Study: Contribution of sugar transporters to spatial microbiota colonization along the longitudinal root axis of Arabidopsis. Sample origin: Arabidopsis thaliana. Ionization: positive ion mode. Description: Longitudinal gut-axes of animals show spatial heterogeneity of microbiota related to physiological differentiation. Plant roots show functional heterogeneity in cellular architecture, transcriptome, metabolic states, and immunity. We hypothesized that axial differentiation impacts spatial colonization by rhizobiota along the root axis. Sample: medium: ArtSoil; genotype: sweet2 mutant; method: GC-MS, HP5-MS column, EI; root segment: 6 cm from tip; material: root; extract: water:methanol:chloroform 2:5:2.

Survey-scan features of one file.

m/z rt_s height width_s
273.0 731 1.6e3 2
219.1 731 5.6e3 2
244.0 731 2.8e3 2
172.0 731 2.4e3 2
143.0 731 2.3e3 2
102.0 731 2.3e3 2
190.0 731 2.0e3 2
118.9 731 1.9e3 3
275.0 731 1.9e3 2
189.0 731 1.8e3 2
220.0 731 2.3e3 2
217.1 731 4.1e3 2
267.0 733 4.1e3 2
223.0 733 3.3e3 2
193.0 733 2.6e3 2
262.1 734 6.0e3 2
185.1 736 3.2e3 2
193.1 736 2.0e3 2
66.9 736 1.9e3 29
82.0 736 1.7e3 2
218.1 737 1.2e4 2
192.1 737 7.3e3 2
96.1 737 7.3e3 2
83.0 737 2.8e3 2
80.0 737 2.2e3 23
61.0 737 6.0e3 2
138.1 737 2.9e3 2
108.0 737 2.1e3 2
110.1 737 2.8e3 2
97.0 737 1.9e3 4
191.1 738 2.2e3 2
231.1 738 3.8e3 2
216.1 740 2.2e3 2
188.1 740 4.4e3 2
217.1 740 3.0e3 2
204.1 741 3.6e3 2
174.1 741 1.2e4 2
175.1 741 3.3e3 2
89.0 741 2.0e3 3
197.1 741 2.0e3 2
